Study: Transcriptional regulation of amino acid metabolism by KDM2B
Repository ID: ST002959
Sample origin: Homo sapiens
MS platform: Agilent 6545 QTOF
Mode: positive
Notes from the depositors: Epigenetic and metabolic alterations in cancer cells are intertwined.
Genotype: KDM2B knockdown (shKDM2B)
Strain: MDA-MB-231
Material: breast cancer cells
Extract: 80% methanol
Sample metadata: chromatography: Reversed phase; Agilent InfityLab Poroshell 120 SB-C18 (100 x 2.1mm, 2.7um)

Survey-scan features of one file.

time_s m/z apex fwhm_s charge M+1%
705 197.1641 6.1e5 6 - -
705 211.0961 3.5e5 6 - -
705 1020.9293 1.6e5 4 - -
705 1020.7305 1.4e5 5 - -
705 97.1014 2.6e5 30 - -
706 185.1530 1.7e5 15 - -
707 599.5485 2.8e5 5 1 43
708 144.1381 4.5e5 6 - -
708 691.3783 3.5e5 5 3 115
708 1036.5624 2.0e5 4 2 134
708 858.9427 1.7e5 4 2 91
708 234.1689 1.5e5 5 - -
709 316.2472 2.5e5 13 1 20
710 266.1952 3.8e5 4 - -
710 143.1064 3.0e5 6 - -
710 294.2266 2.3e5 4 - -
710 249.1692 1.8e5 4 - -
710 375.2425 5.5e5 4 2 41
710 749.4764 2.4e5 5 1 48
711 162.9884 2.4e5 84 - -
711 695.4318 1.7e5 5 1 40
713 244.1901 9.3e5 5 1 17
713 184.1690 3.7e5 4 - -
713 252.1560 2.7e5 4 - -
713 229.1430 2.5e5 8 - -
713 226.1794 2.1e5 4 - -
713 166.1587 2.0e5 3 - -
713 422.2379 1.7e5 6 - -
713 317.2429 1.7e5 4 - -
713 259.1897 1.6e5 5 - -
713 195.1377 1.6e5 104 - -
715 391.2700 9.8e5 4 1 20
715 374.2422 6.2e5 4 - -
715 201.1477 3.0e5 6 - -
715 288.2159 2.8e5 16 - -
715 127.0725 1.8e5 6 - -
715 271.1898 1.7e5 14 - -
715 218.1744 1.6e5 7 - -
715 204.1588 1.4e5 8 - -
716 589.7766 9.5e5 4 2 59
716 163.0748 4.7e5 6 1 12
716 215.1635 2.2e5 6 - -
716 598.2901 2.0e5 5 2 69
716 153.1271 1.9e5 23 - -
716 380.2269 1.4e5 9 1 21
717 246.1693 2.5e5 7 - -
717 260.1849 3.3e5 5 - -
718 185.1643 1.7e5 12 - -
719 331.2034 4.5e5 6 - -
719 235.1686 1.9e5 57 - -
720 340.2219 3.5e5 5 - -
720 522.2531 2.0e5 6 1 28
720 131.0852 1.9e5 3 - -
720 240.1224 1.5e5 4 - -
720 231.1488 2.3e5 5 - -
721 288.1950 1.9e5 13 - -
722 191.1059 4.7e5 4 - -
722 837.5304 2.6e5 4 1 47
722 419.7697 1.9e5 4 - -
722 181.0378 5.6e5 43 - -
722 97.1013 2.0e5 4 - -
722 996.1317 1.4e5 6 - -
723 436.4320 1.1e6 346 - -
723 135.0802 8.9e5 6 - -
723 107.0493 7.5e5 5 - -
723 158.1535 6.1e5 5 - -
723 996.5299 1.7e5 4 - -
723 996.7300 1.4e5 4 - -
724 214.1795 1.3e6 6 1 14
724 253.1060 1.1e6 4 1 18
724 239.1267 7.8e5 7 1 14
724 259.2371 3.4e5 5 - -
724 157.1332 2.6e5 42 - -
724 996.3311 1.6e5 5 - -
724 284.1852 5.4e5 6 1 17
724 213.1954 3.6e5 7 - -
725 822.8028 1.7e5 5 3 131
727 158.0122 9.7e5 323 - -
727 483.2185 3.2e5 4 1 25
727 261.1690 1.9e5 4 - -
728 306.1901 5.0e5 5 1 14
728 334.2210 2.1e5 8 - -
728 289.1638 1.4e5 6 - -
729 276.1797 2.6e5 12 - -
729 217.1215 2.5e5 4 - -
729 127.1114 1.6e5 4 - -
729 223.0961 1.1e6 5 1 12
729 716.4560 3.7e5 4 1 46
729 268.1532 3.6e5 6 - -
730 139.1114 5.2e5 7 1 9
731 157.1220 5.9e5 6 - -
731 251.1383 3.2e5 5 1 19
731 203.1272 2.1e5 6 - -
733 261.2530 9.9e5 4 - -
733 134.9961 3.3e5 41 - -
733 198.1849 2.9e5 5 - -
734 192.1380 1.2e6 5 1 12
734 236.2215 1.1e6 5 1 10
734 288.2159 6.7e5 5 1 15
734 243.1586 4.4e5 5 - -
